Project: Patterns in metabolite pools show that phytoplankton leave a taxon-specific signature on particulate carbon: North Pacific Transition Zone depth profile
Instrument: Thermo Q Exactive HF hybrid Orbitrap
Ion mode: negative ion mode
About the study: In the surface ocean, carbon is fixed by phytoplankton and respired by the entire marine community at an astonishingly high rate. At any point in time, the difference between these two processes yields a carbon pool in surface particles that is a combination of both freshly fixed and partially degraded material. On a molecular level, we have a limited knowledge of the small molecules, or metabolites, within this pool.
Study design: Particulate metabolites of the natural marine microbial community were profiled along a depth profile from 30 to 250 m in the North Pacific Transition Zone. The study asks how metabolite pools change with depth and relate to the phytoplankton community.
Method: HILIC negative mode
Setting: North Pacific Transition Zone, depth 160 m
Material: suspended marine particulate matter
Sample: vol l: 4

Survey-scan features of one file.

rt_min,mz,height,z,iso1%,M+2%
15.80,134.960,8.6e4,-,-,-
15.80,121.044,7.4e4,-,-,-
15.82,60.974,1.8e5,-,-,-
15.82,122.035,1.4e5,-,-,-
15.83,60.979,1.6e5,-,-,-
15.83,193.973,9.7e4,-,-,-
15.83,134.985,9.7e4,-,-,-
15.85,61.036,2.1e5,-,-,-
15.85,88.987,1.7e5,-,-,-
15.85,128.967,1.5e5,-,-,-
15.85,72.992,1.4e5,-,-,-
15.86,161.979,1.1e5,-,-,-
15.86,76.997,8.4e4,-,-,-
15.88,92.024,2.2e5,-,-,-
15.88,112.998,1.1e5,-,-,-
15.92,60.974,1.9e5,-,-,-
15.92,112.922,1.5e5,-,-,-
15.94,61.017,4.0e5,-,-,-
15.94,85.028,9.1e4,-,-,-
16.00,105.935,1.5e5,-,-,-
16.00,110.035,1.4e5,-,-,-
16.01,237.871,1.4e5,-,-,-
16.01,210.908,1.4e5,-,-,-
16.03,156.894,1.8e5,-,-,-
16.03,171.067,1.6e5,-,-,-
16.03,108.936,1.2e5,-,-,-
16.03,138.019,7.9e4,-,-,-
16.04,60.948,2.6e5,-,-,-
16.04,61.036,1.6e5,-,-,-
16.06,60.957,2.9e5,-,-,-
16.06,162.067,1.2e5,-,-,-
16.06,238.870,1.1e5,-,-,-
16.07,61.027,3.1e5,-,-,-
16.07,240.871,1.8e5,-,-,-
16.07,60.974,1.5e5,-,-,-
16.07,134.960,1.2e5,-,-,-
16.09,151.950,1.7e5,-,-,-
16.10,93.960,2.2e5,-,-,-
16.10,160.892,1.4e5,-,-,-
16.10,234.872,1.2e5,-,-,-
16.12,171.138,1.0e5,-,-,-
16.12,155.906,7.5e4,-,-,-
16.13,162.893,2.7e5,-,-,-
16.13,121.051,1.9e5,-,-,-
16.13,157.051,1.6e5,-,-,-
16.13,82.040,1.6e5,-,-,-
16.13,159.893,1.5e5,-,-,-
16.13,176.932,1.1e5,-,-,-
16.13,158.892,1.0e5,-,-,-
16.13,100.039,9.2e4,-,-,-
16.15,158.008,1.0e5,-,-,-
16.16,61.017,2.7e5,-,-,-
16.16,61.009,1.6e5,-,-,-
16.18,83.993,1.3e5,-,-,-
16.18,184.007,9.8e4,-,-,-
16.19,60.957,3.2e5,-,-,-
16.21,227.569,2.0e5,-,-,-
16.21,120.954,2.0e5,-,-,-
16.21,61.004,1.8e5,-,-,-
16.21,212.897,1.0e5,-,-,-
16.22,130.040,1.8e5,-,-,-
16.22,116.906,1.5e5,-,-,-
16.24,152.947,2.8e5,-,-,-
16.24,61.036,1.6e5,-,-,-
16.24,302.035,8.5e4,-,-,-
16.25,60.974,1.5e5,-,-,-
16.31,162.976,1.5e5,-,-,-
16.31,134.985,1.1e5,-,-,-
16.34,92.024,4.0e5,-,-,-
16.34,68.013,3.3e5,-,-,-
16.34,136.051,3.2e5,-,-,-
16.34,105.045,2.8e5,-,-,-
16.34,95.024,2.2e5,-,-,-
16.34,124.051,2.0e5,-,-,-
16.34,96.008,1.7e5,-,-,-
16.34,112.922,1.3e5,-,-,-
16.34,162.067,9.3e4,-,-,-
16.36,82.040,2.2e5,-,-,-
16.36,81.045,2.2e5,-,-,-
16.36,110.035,1.8e5,-,-,-
16.36,107.043,1.6e5,-,-,-
16.36,186.078,1.4e5,-,-,-
16.36,114.019,1.1e5,-,-,-
16.37,76.997,1.0e5,-,-,-
16.39,240.871,8.0e4,-,-,-
16.40,61.009,1.7e5,-,-,-
16.46,122.035,3.8e5,-,-,-
16.46,157.051,3.7e5,-,-,-
16.46,148.051,3.5e5,-,-,-
16.46,120.056,3.4e5,-,-,-
16.46,134.035,3.3e5,-,-,-
16.46,159.067,3.1e5,-,-,-
16.46,163.062,3.0e5,-,-,-
16.46,171.067,3.0e5,-,-,-
16.46,123.055,2.6e5,-,-,-
16.46,121.051,2.3e5,-,-,-
16.46,150.067,1.9e5,-,-,-
16.46,227.569,1.8e5,-,-,-
16.46,121.040,1.7e5,-,-,-
16.48,171.138,1.1e5,-,-,-
16.49,111.019,7.9e4,-,-,-
16.51,97.040,8.7e4,-,-,-
16.52,216.831,1.2e5,-,-,-
16.52,108.936,9.7e4,-,-,-
16.54,117.928,1.7e5,-,-,-
16.54,61.036,1.6e5,-,-,-
16.57,60.974,1.7e5,-,-,-
16.57,82.960,7.6e4,-,-,-
16.58,134.960,8.1e4,-,-,-
16.60,227.571,2.1e5,-,-,-
16.60,116.906,1.2e5,-,-,-
16.60,184.007,8.6e4,-,-,-
16.61,134.894,1.8e5,-,-,-
16.63,78.918,3.2e5,-,-,-
16.63,129.091,1.4e5,-,-,-
16.63,111.055,1.3e5,-,-,-
16.66,80.916,3.6e5,-,-,-
16.66,98.024,1.8e5,-,-,-
16.66,95.957,8.9e4,-,-,-
16.67,107.043,9.2e4,-,-,-
16.67,112.998,9.2e4,-,-,-
16.69,100.985,1.5e5,-,-,-
16.69,213.073,1.1e5,-,-,-
16.70,171.138,1.1e5,-,-,-
16.72,97.972,2.0e5,-,-,-
16.72,98.973,1.2e5,-,-,-
16.75,171.067,2.2e5,-,-,-
16.78,158.008,1.5e5,-,-,-
16.78,134.985,9.0e4,-,-,-
16.79,161.979,1.3e5,-,-,-
16.79,218.970,1.0e5,-,-,-
16.82,121.028,2.7e5,-,-,-
16.82,156.000,2.5e5,-,-,-
16.82,150.959,1.1e5,-,-,-
16.84,118.903,1.2e5,-,-,-
16.84,253.922,9.4e4,-,-,-
16.87,227.573,1.7e5,-,-,-
16.91,227.568,2.1e5,-,-,-
16.91,60.974,1.7e5,-,-,-
16.93,61.036,2.3e5,-,-,-
16.93,157.015,1.6e5,-,-,-
16.93,226.054,1.4e5,-,-,-
16.94,101.035,1.5e5,-,-,-
16.94,82.040,1.3e5,-,-,-
16.94,158.008,1.2e5,-,-,-
16.96,61.009,2.3e5,-,-,-
16.96,61.005,2.1e5,-,-,-
16.96,117.018,1.4e5,-,-,-
16.99,151.950,1.2e5,-,-,-
16.99,112.998,9.7e4,-,-,-
17.00,99.925,1.0e5,-,-,-
17.05,61.027,3.1e5,-,-,-
17.08,108.019,2.1e5,-,-,-
17.08,133.051,1.8e5,-,-,-
17.08,93.008,1.6e5,-,-,-
17.08,88.003,1.1e5,-,-,-
17.11,134.987,8.5e4,-,-,-
17.12,117.040,3.8e5,-,-,-
17.12,227.572,2.0e5,-,-,-
17.12,129.055,1.8e5,-,-,-
17.12,114.019,1.5e5,-,-,-
17.12,189.078,1.2e5,-,-,-
17.12,97.040,1.1e5,-,-,-
17.14,346.872,4.4e5,-,-,-
17.14,83.993,1.2e5,-,-,-
17.15,132.867,1.4e5,-,-,-
17.17,216.830,1.3e5,-,-,-
17.17,223.798,1.0e5,-,-,-
17.18,61.005,1.7e5,-,-,-
17.18,134.960,9.4e4,-,-,-
17.20,110.925,1.8e5,-,-,-
17.20,61.008,1.6e5,-,-,-
17.21,82.029,4.1e5,-,-,-
17.21,148.051,3.2e5,-,-,-
17.21,122.035,2.9e5,-,-,-
17.21,65.013,2.7e5,-,-,-
17.21,134.035,2.6e5,-,-,-
17.21,107.024,2.6e5,-,-,-
17.21,124.051,2.4e5,-,-,-
17.21,82.040,2.3e5,-,-,-
17.21,81.045,2.1e5,-,-,-
17.21,130.040,2.0e5,-,-,-
17.21,159.067,2.0e5,-,-,-
17.21,157.051,1.8e5,-,-,-
17.21,74.024,1.4e5,-,-,-
17.21,100.039,1.2e5,-,-,-
17.21,118.903,1.2e5,-,-,-
17.24,98.973,1.3e5,-,-,-
17.26,348.870,3.4e5,-,-,-
17.26,61.003,2.4e5,-,-,-
17.26,60.974,1.8e5,-,-,-
17.26,60.977,1.2e5,-,-,-
17.26,97.958,1.0e5,-,-,-
17.26,107.933,9.5e4,-,-,-
17.27,158.008,1.4e5,-,-,-
17.29,101.035,1.6e5,-,-,-
17.32,171.067,1.6e5,-,-,-
17.33,61.010,1.4e5,-,-,-
17.35,138.937,2.7e5,-,-,-
17.35,60.974,1.8e5,-,-,-
17.36,164.934,1.2e5,-,-,-
17.38,186.078,9.5e4,-,-,-
17.39,95.024,1.9e5,-,-,-
17.39,97.040,1.7e5,-,-,-
17.39,65.997,1.6e5,-,-,-
17.39,133.051,1.4e5,-,-,-
17.39,110.035,1.1e5,-,-,-
17.41,60.957,3.4e5,-,-,-
17.41,227.572,1.7e5,-,-,-
17.41,136.979,1.6e5,-,-,-
17.42,214.833,3.2e5,-,-,-
17.42,150.959,1.3e5,-,-,-
17.42,223.798,1.0e5,-,-,-
17.44,83.993,1.6e5,-,-,-
17.44,96.008,1.4e5,-,-,-
17.44,311.898,1.3e5,-,-,-
17.45,110.925,1.3e5,-,-,-
17.45,171.139,1.2e5,-,-,-
17.45,108.936,1.1e5,-,-,-
17.47,218.970,1.0e5,-,-,-
17.47,157.997,8.7e4,-,-,-
17.48,227.568,1.9e5,-,-,-
17.48,129.091,1.5e5,-,-,-
17.50,130.040,1.7e5,-,-,-
17.50,97.958,9.4e4,-,-,-
17.51,112.998,1.0e5,-,-,-
17.54,213.073,1.1e5,-,-,-
17.54,151.950,9.9e4,-,-,-
17.56,76.997,1.1e5,-,-,-
17.56,195.931,9.9e4,-,-,-
17.57,152.917,1.0e5,-,-,-
17.57,134.986,8.9e4,-,-,-
17.59,112.985,2.1e5,-,-,-
17.59,61.009,1.8e5,-,-,-
17.59,116.906,8.7e4,-,-,-
17.60,161.979,1.3e5,-,-,-
17.60,149.962,1.1e5,-,-,-
17.62,131.035,2.0e5,-,-,-
17.62,157.051,1.6e5,-,-,-
17.62,175.062,8.8e4,-,-,-
17.65,98.955,3.6e5,-,-,-
17.66,129.055,1.2e5,-,-,-
17.68,96.008,9.6e4,-,-,-
17.71,227.570,2.2e5,-,-,-
17.71,88.003,1.2e5,-,-,-
17.72,112.998,9.9e4,-,-,-
17.74,134.894,1.6e5,-,-,-
17.75,173.104,2.0e5,-,-,-
17.75,130.983,1.2e5,-,-,-
17.75,151.950,9.9e4,-,-,-
17.77,99.925,2.5e5,-,-,-
17.77,110.925,8.9e4,-,-,-
17.78,117.928,3.0e5,-,-,-
17.78,209.009,2.7e5,-,-,-
17.78,184.007,1.1e5,-,-,-
17.80,164.934,1.0e5,-,-,-
17.81,61.009,1.8e5,-,-,-
17.81,60.974,1.8e5,-,-,-
17.83,136.051,4.2e5,-,-,-
17.83,82.029,4.0e5,-,-,-
17.83,148.051,4.0e5,-,-,-
17.83,134.035,3.9e5,-,-,-
17.83,122.035,3.8e5,-,-,-
17.83,61.027,3.6e5,-,-,-
17.83,121.051,3.6e5,-,-,-
17.83,95.024,3.5e5,-,-,-
17.83,120.056,3.4e5,-,-,-
17.83,65.013,3.0e5,-,-,-
17.83,107.024,2.9e5,-,-,-
17.83,150.067,2.9e5,-,-,-
17.83,124.051,2.8e5,-,-,-
17.83,82.040,2.7e5,-,-,-
17.83,123.055,2.6e5,-,-,-
17.83,159.067,2.3e5,-,-,-
17.83,118.040,2.2e5,-,-,-
17.83,125.035,2.1e5,-,-,-
17.83,114.019,1.4e5,-,-,-
17.85,136.979,1.6e5,-,-,-
17.86,143.915,2.3e5,-,-,-
17.87,195.931,8.6e4,-,-,-
17.90,108.019,1.8e5,-,-,-
17.90,268.071,9.9e4,-,-,-
17.90,97.958,7.2e4,-,-,-
17.92,131.035,4.3e5,-,-,-
17.92,105.045,3.6e5,-,-,-
17.92,130.040,3.4e5,-,-,-
17.92,163.062,3.3e5,-,-,-
17.92,122.035,3.3e5,-,-,-
17.92,133.051,2.7e5,-,-,-
17.92,186.078,2.0e5,-,-,-
17.92,149.046,1.6e5,-,-,-
17.92,97.040,1.6e5,-,-,-
17.95,118.903,1.4e5,-,-,-
17.95,150.959,1.3e5,-,-,-
17.95,158.008,1.1e5,-,-,-
17.96,60.974,2.1e5,-,-,-
17.96,101.035,1.6e5,-,-,-
17.96,149.962,1.2e5,-,-,-
17.96,88.003,8.2e4,-,-,-
17.98,116.906,1.1e5,-,-,-
17.99,61.009,1.6e5,-,-,-
18.01,112.936,1.4e5,-,-,-
18.05,195.931,1.2e5,-,-,-
18.08,216.830,1.1e5,-,-,-
18.11,83.993,1.3e5,-,-,-
18.13,218.970,1.4e5,-,-,-
18.13,158.008,1.2e5,-,-,-
18.14,163.062,2.4e5,-,-,-
18.14,122.035,2.0e5,-,-,-
18.14,159.067,1.9e5,-,-,-
18.14,81.045,1.7e5,-,-,-
18.14,171.067,1.7e5,-,-,-
18.14,162.976,1.7e5,-,-,-
18.14,157.051,1.5e5,-,-,-
18.16,91.029,4.0e5,-,-,-
18.16,131.035,2.2e5,-,-,-
18.16,121.051,2.0e5,-,-,-
18.16,150.067,1.9e5,-,-,-
18.16,133.051,1.7e5,-,-,-
18.16,162.067,9.9e4,-,-,-
18.17,136.051,3.2e5,-,-,-
18.17,134.035,2.2e5,-,-,-
18.17,61.009,1.8e5,-,-,-
18.17,99.019,1.3e5,-,-,-
18.17,252.921,1.1e5,-,-,-
18.17,121.040,1.1e5,-,-,-
18.17,125.035,1.1e5,-,-,-
18.19,64.000,1.3e5,-,-,-
18.20,117.018,1.2e5,-,-,-
18.20,116.906,9.5e4,-,-,-
18.22,60.978,1.8e5,-,-,-
18.22,172.976,1.2e5,-,-,-
18.25,60.957,3.5e5,-,-,-
18.25,283.265,1.5e5,-,-,-
18.25,118.903,1.5e5,-,-,-
18.25,199.170,7.6e4,-,-,-
18.26,105.045,2.3e5,-,-,-
18.26,107.043,2.1e5,-,-,-
18.26,186.078,1.4e5,-,-,-
18.26,147.067,1.4e5,-,-,-
18.28,83.993,1.5e5,-,-,-
18.28,164.934,1.0e5,-,-,-
18.29,150.959,1.1e5,-,-,-
18.32,61.998,2.0e5,-,-,-
18.32,189.078,9.2e4,-,-,-
18.32,198.078,7.5e4,-,-,-
18.34,82.040,1.9e5,-,-,-
18.34,95.024,1.7e5,-,-,-
18.34,136.979,1.7e5,-,-,-
18.34,124.051,1.5e5,-,-,-
18.34,137.035,1.4e5,-,-,-
18.34,114.019,1.3e5,-,-,-
18.35,107.933,1.0e5,-,-,-
18.35,196.928,1.0e5,-,-,-
18.40,76.997,1.4e5,-,-,-
18.44,134.985,1.2e5,-,-,-
18.44,134.986,1.1e5,-,-,-
18.46,89.023,1.8e5,-,-,-
18.46,130.983,1.2e5,-,-,-
18.46,97.972,1.2e5,-,-,-
18.46,218.970,9.5e4,-,-,-
18.47,216.830,1.4e5,-,-,-
18.47,129.091,1.3e5,-,-,-
18.49,346.872,2.9e5,-,-,-
18.49,348.870,2.5e5,-,-,-
18.49,227.567,2.1e5,-,-,-
18.49,136.979,1.6e5,-,-,-
18.49,226.054,1.0e5,-,-,-
18.52,134.960,1.2e5,-,-,-
18.52,116.906,9.6e4,-,-,-
18.55,120.954,1.0e5,-,-,-
18.56,311.897,1.3e5,-,-,-
18.56,218.970,8.8e4,-,-,-
18.58,148.051,3.2e5,-,-,-
18.58,121.051,2.2e5,-,-,-
18.58,227.571,2.1e5,-,-,-
18.58,100.985,2.0e5,-,-,-
18.58,122.035,1.8e5,-,-,-
18.58,130.040,1.7e5,-,-,-
18.58,162.067,1.4e5,-,-,-
18.58,171.139,1.1e5,-,-,-
18.59,283.265,1.3e5,-,-,-
18.59,157.051,1.3e5,-,-,-
18.61,61.027,3.5e5,-,-,-
18.62,60.981,4.0e5,-,-,-
18.64,60.974,2.0e5,-,-,-
18.64,117.018,1.1e5,-,-,-
18.65,61.003,2.7e5,-,-,-
18.65,382.810,8.8e4,-,-,-
18.67,268.072,1.0e5,-,-,-
18.68,138.937,1.0e5,-,-,-
18.70,110.035,1.8e5,-,-,-
18.70,97.040,1.7e5,-,-,-
18.70,125.035,1.6e5,-,-,-
18.70,138.066,1.4e5,-,-,-
18.70,111.055,1.3e5,-,-,-
18.73,107.024,2.4e5,-,-,-
18.73,61.009,2.0e5,-,-,-
18.73,184.007,1.0e5,-,-,-
18.74,61.008,1.9e5,-,-,-
